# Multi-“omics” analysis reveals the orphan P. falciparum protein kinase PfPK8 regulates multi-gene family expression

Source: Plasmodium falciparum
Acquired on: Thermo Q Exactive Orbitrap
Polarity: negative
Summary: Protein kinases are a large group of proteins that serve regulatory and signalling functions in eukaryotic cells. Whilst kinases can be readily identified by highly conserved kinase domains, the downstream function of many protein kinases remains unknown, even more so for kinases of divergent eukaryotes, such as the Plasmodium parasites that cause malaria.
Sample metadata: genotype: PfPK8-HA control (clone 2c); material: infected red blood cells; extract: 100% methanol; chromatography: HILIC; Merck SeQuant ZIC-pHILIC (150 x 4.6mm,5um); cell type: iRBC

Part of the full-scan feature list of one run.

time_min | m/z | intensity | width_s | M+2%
7.81 | 158.082 | 5.8e4 | 11 | -
7.82 | 514.673 | 3.2e5 | 6 | -
7.82 | 501.665 | 2.8e5 | 6 | -
7.82 | 224.165 | 2.8e5 | 6 | -
7.82 | 654.414 | 1.7e5 | 6 | -
7.82 | 486.754 | 1.7e5 | 6 | -
7.82 | 564.315 | 1.7e5 | 4 | -
7.82 | 112.993 | 1.4e5 | 10 | -
7.82 | 340.224 | 1.3e5 | 4 | -
7.82 | 666.415 | 1.2e5 | 5 | -
7.82 | 653.407 | 1.2e5 | 6 | -
7.82 | 472.737 | 1.2e5 | 5 | -
7.82 | 288.156 | 1.1e5 | 30 | -
7.82 | 377.183 | 1.1e5 | 4 | -
7.82 | 456.307 | 1.0e5 | 6 | -
7.82 | 125.036 | 1.0e5 | 4 | -
7.82 | 666.483 | 9.6e4 | 5 | -
7.84 | 454.316 | 3.5e5 | 9 | -
7.84 | 563.311 | 1.7e5 | 5 | -
7.84 | 943.533 | 1.6e5 | 6 | -
7.84 | 380.257 | 1.1e5 | 7 | -
7.84 | 482.254 | 1.0e5 | 6 | -
7.84 | 915.501 | 1.0e5 | 6 | -
7.84 | 813.473 | 9.7e4 | 6 | -
7.84 | 660.279 | 8.7e4 | 6 | -
7.84 | 103.040 | 6.2e4 | 21 | -
7.85 | 456.238 | 1.0e5 | 7 | -
7.85 | 941.514 | 8.9e4 | 5 | -
7.85 | 417.199 | 8.3e4 | 25 | -
7.85 | 265.119 | 6.2e4 | 4 | -
7.85 | 297.243 | 5.7e4 | 61 | -
7.85 | 1133.773 | 5.7e4 | 4 | -
7.85 | 718.534 | 5.5e4 | 43 | -
7.87 | 1030.355 | 6.7e4 | 5 | -
7.89 | 356.219 | 5.5e4 | 55 | -
7.89 | 277.144 | 4.6e4 | 12 | -
7.90 | 786.529 | 4.6e4 | 36 | -
7.92 | 426.286 | 1.3e5 | 25 | -
7.92 | 400.253 | 5.1e4 | 61 | -
7.92 | 746.563 | 4.6e4 | 23 | -
7.95 | 297.066 | 9.4e4 | 9 | -
7.95 | 743.546 | 6.3e4 | 36 | -
7.95 | 846.585 | 5.2e4 | 39 | -
7.97 | 849.604 | 8.5e4 | 39 | -
7.98 | 214.833 | 7.9e4 | 56 | -
8.02 | 112.976 | 1.1e5 | 25 | -
8.02 | 536.237 | 7.1e4 | 28 | -
8.02 | 794.556 | 5.4e4 | 43 | -
8.03 | 267.146 | 3.6e5 | 36 | -
8.03 | 742.545 | 1.2e5 | 40 | -
8.03 | 277.119 | 6.6e4 | 31 | -
8.05 | 702.514 | 4.6e4 | 22 | -
8.06 | 699.487 | 5.8e4 | 58 | -
8.08 | 268.150 | 5.2e4 | 28 | -
8.11 | 164.035 | 2.9e5 | 63 | -
8.13 | 864.569 | 6.1e4 | 53 | -
8.15 | 401.183 | 1.2e5 | 32 | -
8.15 | 264.117 | 9.3e4 | 29 | -
8.16 | 535.289 | 1.6e5 | 38 | -
8.16 | 200.088 | 6.2e4 | 27 | -
8.18 | 789.547 | 7.3e4 | 58 | -
8.18 | 312.266 | 7.1e4 | 52 | -
8.18 | 195.033 | 5.6e4 | 32 | -
8.18 | 537.288 | 5.6e4 | 27 | -
8.20 | 168.067 | 2.1e5 | 12 | -
8.20 | 529.241 | 1.2e5 | 25 | -
8.21 | 473.311 | 6.5e4 | 50 | -
8.23 | 260.104 | 1.4e5 | 32 | -
8.23 | 135.945 | 7.2e4 | 73 | -
8.23 | 536.293 | 4.7e4 | 19 | -
8.24 | 665.326 | 6.7e4 | 24 | -
8.28 | 278.114 | 5.0e4 | 30 | -
8.29 | 249.055 | 2.0e5 | 39 | -
8.29 | 181.072 | 9.1e4 | 71 | -
8.29 | 761.464 | 6.5e4 | 39 | -
8.31 | 112.993 | 1.4e5 | 21 | -
8.33 | 116.960 | 1.3e5 | 71 | -
8.34 | 144.975 | 9.8e4 | 71 | -
8.37 | 112.977 | 1.4e5 | 27 | -
8.37 | 597.386 | 8.6e4 | 48 | -
8.37 | 122.968 | 5.0e4 | 41 | -
8.42 | 301.140 | 9.8e4 | 36 | -
8.42 | 298.190 | 8.0e4 | 57 | -
8.42 | 375.188 | 4.9e4 | 38 | -
8.44 | 257.239 | 5.6e4 | 58 | -
8.46 | 437.166 | 5.1e4 | 36 | -
8.52 | 100.985 | 2.3e5 | 71 | -
8.52 | 416.187 | 1.6e5 | 73 | -
8.52 | 167.058 | 4.6e4 | 49 | -
8.54 | 218.103 | 5.3e4 | 31 | -
8.55 | 112.993 | 1.1e5 | 6 | -
8.60 | 112.978 | 1.3e5 | 33 | -
8.60 | 237.065 | 9.8e4 | 6 | -
8.60 | 160.949 | 8.8e4 | 59 | -
8.60 | 311.130 | 4.9e4 | 20 | -
8.62 | 244.130 | 9.0e4 | 68 | -
8.64 | 215.129 | 7.6e4 | 32 | -
8.68 | 112.993 | 1.4e5 | 13 | -
8.70 | 255.089 | 1.3e5 | 15 | -
8.70 | 200.174 | 4.8e4 | 24 | -
